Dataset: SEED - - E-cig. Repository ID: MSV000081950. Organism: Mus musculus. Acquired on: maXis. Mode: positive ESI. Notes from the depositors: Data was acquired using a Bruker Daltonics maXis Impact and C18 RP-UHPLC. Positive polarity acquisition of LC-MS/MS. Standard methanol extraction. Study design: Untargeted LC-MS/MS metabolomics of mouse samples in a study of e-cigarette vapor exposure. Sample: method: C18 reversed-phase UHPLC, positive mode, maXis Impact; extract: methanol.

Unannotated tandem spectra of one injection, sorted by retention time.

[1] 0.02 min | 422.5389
m/z 98.975 13, 100.990 8, 112.991 13, 131.000 100, 132.001 7, 149.010 57, 267.941 7, 269.930 6, 393.968 10, 413.987 8.

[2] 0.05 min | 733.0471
m/z 115.035 13, 130.999 13, 149.012 13, 377.014 13, 386.024 2, 622.030 25, 623.029 2, 644.011 100, 645.011 11.

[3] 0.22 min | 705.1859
m/z 203.052 3, 365.105 100, 366.108 12, 543.131 4, 705.185 11.

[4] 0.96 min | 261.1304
m/z 86.095 2, 112.991 3, 131.001 16, 146.061 2, 149.013 6, 186.986 2, 261.130 100.

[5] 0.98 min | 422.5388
m/z 112.990 19, 120.081 16, 129.098 12, 131.000 100, 149.011 54, 181.050 12, 198.111 12, 387.177 13.

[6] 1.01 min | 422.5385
m/z 70.063 9, 112.990 18, 131.001 100, 149.011 53, 181.049 27, 234.987 8, 244.113 9, 248.990 10, 413.981 10.

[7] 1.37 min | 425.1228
m/z 131.002 31, 149.012 26, 204.032 57, 222.043 54, 240.052 26, 288.053 17, 305.083 15, 333.075 62, 351.086 100, 352.089 20.

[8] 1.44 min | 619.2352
m/z 208.060 70, 238.070 18, 278.101 22, 373.139 100, 374.143 21, 421.161 18, 477.989 24, 540.005 57, 558.016 20, 583.213 17.

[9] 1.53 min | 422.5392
m/z 98.973 10, 119.049 11, 131.001 100, 147.043 67, 149.010 35, 150.014 13, 158.995 22, 167.021 11, 377.019 13, 393.967 10.

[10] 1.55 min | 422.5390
m/z 98.974 13, 112.990 8, 119.048 11, 131.001 100, 147.044 34, 149.011 57, 167.022 14, 331.953 8, 415.973 11.

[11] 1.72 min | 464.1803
m/z 130.999 29, 201.130 30, 203.104 39, 211.112 31, 217.122 27, 247.135 53, 265.141 100, 266.146 27, 287.126 39, 449.182 38.

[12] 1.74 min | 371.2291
m/z 84.080 10, 129.066 7, 129.101 100, 130.103 8, 147.042 9, 148.057 6, 151.074 16, 179.070 14, 196.073 15, 240.134 20.

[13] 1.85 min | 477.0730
m/z 247.027 3, 292.978 24, 310.989 30, 311.992 4, 329.000 41, 330.001 7, 347.009 21, 385.026 100, 386.028 16, 387.026 9.

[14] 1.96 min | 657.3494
m/z 147.043 27, 148.047 5, 155.118 6, 275.175 6, 371.042 5, 473.076 13, 522.282 8, 537.293 24, 538.291 11, 657.349 100.

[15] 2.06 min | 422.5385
m/z 98.975 11, 112.990 15, 131.001 100, 149.011 52, 163.040 11, 167.022 13, 213.122 9, 310.178 9, 393.966 12, 420.152 13.

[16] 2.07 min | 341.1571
m/z 91.053 7, 119.048 35, 126.026 11, 147.042 100, 148.047 8, 163.037 8, 185.094 7, 220.095 7, 287.051 9, 307.188 8.

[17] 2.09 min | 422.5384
m/z 112.993 11, 129.102 7, 131.001 100, 147.042 14, 149.012 39, 167.023 12, 373.959 8, 393.975 8, 413.974 9, 420.159 7.

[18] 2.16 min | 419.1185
m/z 98.974 3, 112.991 6, 129.100 3, 131.000 15, 136.074 3, 141.016 6, 149.011 9, 151.038 100, 152.041 9, 393.968 3.

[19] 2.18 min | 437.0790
m/z 205.052 15, 223.064 17, 228.969 37, 246.977 23, 247.064 67, 265.074 100, 283.085 95, 284.088 22, 345.029 28, 363.042 52.

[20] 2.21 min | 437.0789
m/z 205.053 19, 223.063 14, 228.967 21, 246.979 28, 247.064 46, 265.073 94, 283.085 100, 345.030 28, 363.041 40, 381.054 15.

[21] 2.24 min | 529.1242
m/z 228.967 30, 246.977 18, 247.060 15, 265.074 58, 283.085 45, 339.111 16, 345.030 45, 363.043 100, 381.053 24, 437.077 59.

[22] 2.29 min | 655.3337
m/z 177.054 6, 208.060 8, 238.069 5, 265.085 16, 412.150 7, 460.163 4, 464.256 5, 493.279 15, 494.284 5, 655.333 100.

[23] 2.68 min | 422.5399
m/z 98.974 12, 112.086 12, 112.992 18, 131.001 100, 143.117 12, 147.043 17, 149.010 41, 166.060 44, 178.085 12, 393.975 14.

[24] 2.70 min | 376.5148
m/z 110.072 2, 129.101 2, 131.001 4, 172.086 16, 198.064 4, 200.081 7, 216.075 8, 243.087 100, 244.089 16, 359.136 7.

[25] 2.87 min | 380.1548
m/z 119.049 21, 130.048 6, 134.058 13, 145.061 11, 147.043 100, 148.046 16, 195.011 9, 225.163 6, 252.068 22, 271.167 8.

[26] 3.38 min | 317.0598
m/z 98.974 4, 131.000 16, 149.012 12, 199.074 7, 201.006 6, 219.014 8, 227.071 6, 237.026 5, 255.064 100, 256.068 18.

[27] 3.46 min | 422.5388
m/z 98.975 16, 112.990 11, 131.001 100, 149.011 40, 166.089 10, 167.068 10, 173.061 11, 373.962 11, 393.969 12, 420.205 17.

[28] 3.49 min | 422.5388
m/z 131.001 100, 149.012 59, 288.486 15, 297.489 20, 307.489 15, 376.514 19, 415.968 13.

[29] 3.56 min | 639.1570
m/z 147.043 6, 175.038 32, 176.044 3, 181.048 12, 207.064 100, 208.068 13, 255.064 3, 331.081 41, 332.084 8.

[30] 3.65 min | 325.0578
m/z 131.001 14, 149.011 7, 153.019 4, 201.003 5, 215.073 7, 219.017 6, 237.031 3, 243.064 4, 271.059 100, 272.062 19.

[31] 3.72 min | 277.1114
m/z 98.974 65, 110.975 57, 128.986 24, 152.985 16, 158.996 33, 170.995 62, 182.996 45, 189.005 30, 231.016 100, 249.028 92.

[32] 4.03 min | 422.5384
m/z 98.975 9, 112.989 24, 131.001 100, 132.008 12, 137.042 11, 149.011 46, 167.021 24, 331.952 14, 393.969 18, 415.967 9.

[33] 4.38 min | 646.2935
m/z 147.042 3, 177.059 4, 498.261 6, 508.205 3, 554.245 100, 555.248 36, 556.245 11, 572.253 4, 600.254 4, 644.015 5.

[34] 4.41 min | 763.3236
m/z 127.038 28, 169.050 49, 289.091 35, 423.082 60, 458.223 42, 458.728 33, 467.229 42, 497.080 100, 557.102 41, 717.296 50.

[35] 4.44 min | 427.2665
m/z 118.086 5, 151.037 6, 370.127 7, 425.253 16, 427.267 100.

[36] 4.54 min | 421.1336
m/z 109.027 65, 124.039 31, 127.040 18, 131.001 100, 139.035 11, 149.013 31, 169.046 14, 227.125 13, 309.952 13, 419.238 15.

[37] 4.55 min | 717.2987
m/z 109.028 97, 127.038 29, 139.040 12, 141.018 12, 169.049 100, 331.103 11, 425.340 14, 437.341 35, 455.354 29, 473.363 23.

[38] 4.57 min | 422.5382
m/z 109.029 18, 112.992 13, 131.001 100, 132.005 14, 149.013 32, 213.113 15, 214.115 13, 227.127 16, 231.120 14, 415.970 15.

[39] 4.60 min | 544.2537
m/z 261.027 24, 279.037 31, 335.029 17, 425.098 19, 481.086 100, 482.090 13, 498.227 12, 507.235 54, 507.738 31, 508.240 9.

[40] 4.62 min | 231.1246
m/z 131.001 17, 134.095 9, 161.082 11, 175.102 10, 176.103 15, 189.078 37, 204.101 100, 211.067 9, 213.078 14, 229.071 9.

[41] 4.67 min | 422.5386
m/z 109.028 52, 131.000 100, 149.010 44, 169.050 17, 252.171 18, 393.973 13, 406.267 24.

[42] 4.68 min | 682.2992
m/z 109.028 23, 248.054 22, 279.038 18, 335.026 85, 458.225 100, 458.724 37, 467.230 68, 467.731 45, 636.274 32, 636.770 18.

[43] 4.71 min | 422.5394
m/z 109.028 7, 112.990 12, 114.065 15, 124.041 7, 131.002 100, 149.010 36, 269.935 10, 331.948 8, 393.961 12, 406.272 13.

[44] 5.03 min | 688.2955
m/z 115.039 11, 269.060 18, 479.233 18, 479.731 12, 488.236 51, 488.735 25, 612.257 14, 642.274 100, 642.774 67, 643.275 30.

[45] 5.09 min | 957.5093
m/z 141.018 26, 163.059 27, 423.362 49, 424.364 16, 437.341 37, 438.343 19, 441.372 64, 442.375 18, 455.351 100, 456.355 37.

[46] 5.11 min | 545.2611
m/z 191.039 21, 279.054 100, 395.331 13, 413.342 14, 423.080 58, 441.091 16, 497.080 48, 499.238 78, 499.740 37, 500.241 14.

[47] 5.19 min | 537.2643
m/z 104.106 16, 184.072 100, 261.027 10, 279.038 14, 280.061 9, 335.028 14, 481.087 35, 500.245 28, 500.746 16, 518.323 29.

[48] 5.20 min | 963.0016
m/z 85.028 37, 129.054 100, 147.065 56, 423.362 80, 441.371 57, 491.242 61, 491.742 46, 500.247 78, 507.132 61, 733.312 37.

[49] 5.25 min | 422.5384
m/z 98.975 8, 112.991 13, 131.001 100, 132.003 8, 149.011 65, 167.022 9, 373.968 9, 393.970 13, 413.975 8, 415.975 8.

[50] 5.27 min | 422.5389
m/z 98.972 19, 112.991 36, 118.999 9, 131.000 100, 132.004 17, 149.011 80, 167.027 15, 415.967 11.

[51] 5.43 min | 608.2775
m/z 127.038 28, 279.051 25, 363.061 18, 381.072 24, 423.081 100, 441.091 32, 497.081 75, 498.082 19, 562.255 58, 562.752 39.

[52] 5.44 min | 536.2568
m/z 104.106 20, 124.996 4, 166.064 3, 184.073 100, 185.077 6, 279.033 3, 481.089 7, 518.322 9, 519.325 4, 534.326 3.

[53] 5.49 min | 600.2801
m/z 127.038 20, 261.027 16, 279.038 16, 335.030 13, 425.096 18, 481.086 100, 482.090 18, 563.260 48, 563.762 28, 564.263 12.

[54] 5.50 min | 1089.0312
m/z 85.028 35, 127.038 38, 129.054 45, 145.049 100, 147.064 34, 405.353 25, 423.362 93, 424.363 27, 507.131 34, 963.462 39.

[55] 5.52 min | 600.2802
m/z 127.038 20, 261.028 17, 279.038 19, 425.097 21, 481.086 100, 482.090 16, 554.254 12, 563.261 53, 563.764 38, 564.265 11.

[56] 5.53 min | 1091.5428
m/z 86.096 3, 127.040 3, 145.048 6, 226.117 4, 354.175 4, 405.344 2, 423.360 7, 482.230 3, 507.133 16, 1091.541 100.

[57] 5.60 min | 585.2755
m/z 127.038 35, 184.072 19, 231.016 14, 305.017 32, 451.075 100, 452.080 15, 511.097 16, 539.251 21, 548.256 35, 548.757 21.

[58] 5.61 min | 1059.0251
m/z 85.028 13, 127.039 22, 129.054 16, 145.049 56, 423.366 45, 424.365 21, 477.120 100, 478.119 15, 768.922 14, 933.447 10.

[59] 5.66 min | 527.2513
m/z 127.037 18, 261.028 30, 279.038 34, 335.028 100, 336.033 11, 353.033 6, 395.051 6, 481.726 6, 490.232 12, 490.735 13.

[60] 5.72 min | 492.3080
m/z 104.105 19, 125.000 6, 146.982 12, 184.073 100, 285.237 12, 336.094 15, 345.096 22, 398.166 22, 431.220 9, 492.305 18.
